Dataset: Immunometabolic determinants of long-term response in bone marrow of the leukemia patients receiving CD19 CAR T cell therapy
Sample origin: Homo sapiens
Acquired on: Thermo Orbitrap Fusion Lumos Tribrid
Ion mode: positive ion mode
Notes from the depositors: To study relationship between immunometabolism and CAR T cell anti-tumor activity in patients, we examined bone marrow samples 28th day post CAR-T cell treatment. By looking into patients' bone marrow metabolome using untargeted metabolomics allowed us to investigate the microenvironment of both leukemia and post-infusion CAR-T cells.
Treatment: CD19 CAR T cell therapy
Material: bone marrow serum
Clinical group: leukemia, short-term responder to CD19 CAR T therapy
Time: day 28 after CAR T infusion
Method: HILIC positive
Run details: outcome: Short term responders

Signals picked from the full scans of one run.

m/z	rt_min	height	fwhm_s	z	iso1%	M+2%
152.0648	3.53	2.2e5	14	-	-	-
125.0709	3.54	1.7e6	5	-	-	-
178.2872	3.54	1.2e6	4	-	-	-
283.1038	3.54	7.2e5	17	-	-	-
211.9931	3.54	2.5e5	3	-	-	-
606.2847	3.54	2.4e5	29	-	-	-
379.1745	3.55	1.9e5	27	-	-	-
97.0760	3.56	7.9e5	5	-	-	-
336.3261	3.56	2.7e5	47	-	-	-
268.9985	3.56	2.2e5	15	-	-	-
203.0485	3.57	1.5e6	16	-	-	-
663.4535	3.57	4.3e5	43	-	-	-
253.0206	3.57	4.2e5	30	-	-	-
162.0549	3.57	3.3e5	24	-	-	-
145.0760	3.57	3.2e5	60	-	-	-
496.3742	3.57	3.1e5	4	-	-	-
130.0864	3.57	2.7e5	13	-	-	-
97.0648	3.57	2.6e5	45	-	-	-
139.1229	3.58	8.4e5	14	-	-	-
122.0712	3.58	5.1e5	29	-	-	-
446.1808	3.58	2.5e5	50	-	-	-
270.2426	3.58	1.7e5	20	-	-	-
124.0842	3.59	2.2e5	44	-	-	-
154.0863	3.59	2.0e5	44	-	-	-
280.1544	3.60	3.6e5	36	-	-	-
664.4572	3.60	2.7e5	42	-	-	-
299.1619	3.60	2.3e5	33	-	-	-
247.0883	3.60	2.0e5	32	-	-	-
178.1227	3.60	1.9e5	36	-	-	-
111.0804	3.60	1.7e5	33	-	-	-
125.0709	3.61	1.4e6	2	-	-	-
743.5410	3.61	2.1e5	9	-	-	-
178.2901	3.62	1.0e6	4	-	-	-
146.9803	3.62	5.6e5	82	-	-	-
496.4191	3.62	2.2e5	24	-	-	-
491.2836	3.62	1.9e5	24	-	-	-
204.0518	3.62	1.7e5	14	-	-	-
97.0760	3.63	7.9e5	48	-	-	-
478.3290	3.63	3.7e5	11	-	-	-
88.0505	3.63	1.7e5	23	-	-	-
166.0975	3.64	4.7e5	47	-	-	-
113.0458	3.64	3.2e5	36	-	-	-
242.2117	3.64	2.2e5	4	-	-	-
126.0743	3.64	1.8e5	18	-	-	-
114.0913	3.65	1.3e6	31	-	-	-
279.0934	3.65	5.4e5	10	-	-	-
212.1645	3.65	2.5e5	36	-	-	-
276.1957	3.65	2.3e5	11	-	-	-
496.2847	3.65	2.1e5	3	-	-	-
301.0895	3.65	2.1e5	22	-	-	-
267.0837	3.65	2.0e5	39	-	-	-
139.0502	3.65	1.9e5	20	-	-	-
121.1012	3.65	1.9e5	20	-	-	-
109.0648	3.65	1.7e5	42	-	-	-
537.1913	3.66	2.0e5	38	-	-	-
742.5371	3.66	3.6e5	17	-	-	-
229.0038	3.68	9.1e5	39	-	-	-
111.0552	3.69	6.1e5	34	-	-	-
246.2065	3.69	3.0e5	13	-	-	-
287.1101	3.69	1.7e5	24	-	-	-
139.1229	3.70	8.7e5	58	-	-	-
192.1747	3.70	1.9e5	38	-	-	-
354.3367	3.70	1.9e5	39	-	-	-
295.1373	3.71	2.7e5	50	-	-	-
265.1565	3.71	2.5e5	12	-	-	-
322.2953	3.71	2.5e5	14	-	-	-
528.3078	3.71	2.1e5	36	-	-	-
353.3243	3.71	1.8e5	14	-	-	-
125.0709	3.73	1.8e6	9	-	-	-
177.0659	3.73	3.0e5	33	-	-	-
253.0224	3.73	2.9e5	5	-	-	-
271.0143	3.73	2.4e5	20	-	-	-
272.1502	3.73	2.1e5	16	-	-	-
396.3469	3.73	1.7e5	13	-	-	-
342.2638	3.74	1.9e5	24	-	-	-
213.1133	3.74	1.9e5	46	-	-	-
381.1711	3.74	1.8e5	23	-	-	-
197.1284	3.74	1.7e5	23	-	-	-
184.0639	3.75	5.8e5	17	-	-	-
496.3742	3.75	3.4e5	5	-	-	-
526.2924	3.75	2.8e5	31	-	-	-
178.0710	3.75	1.6e5	10	-	-	-
99.0553	3.77	5.7e5	45	-	-	-
123.0804	3.77	4.0e5	46	-	-	-
136.0617	3.77	3.7e5	19	-	-	-
504.3078	3.77	2.2e5	35	-	-	-
452.3947	3.77	1.9e5	18	-	-	-
496.3946	3.77	1.7e5	10	-	-	-
194.1175	3.78	8.8e5	53	-	-	-
178.2902	3.78	7.9e5	5	-	-	-
578.2543	3.78	5.8e5	32	-	-	-
380.1678	3.78	5.5e5	48	-	-	-
496.3825	3.78	4.8e5	53	-	-	-
128.0818	3.78	4.3e5	17	-	-	-
121.0648	3.78	4.3e5	39	-	-	-
350.1576	3.78	3.3e5	46	-	-	-
198.1852	3.78	2.9e5	12	-	-	-
469.3117	3.78	2.2e5	28	-	-	-
483.3637	3.78	2.1e5	22	-	-	-
257.1133	3.79	1.7e6	19	-	-	-
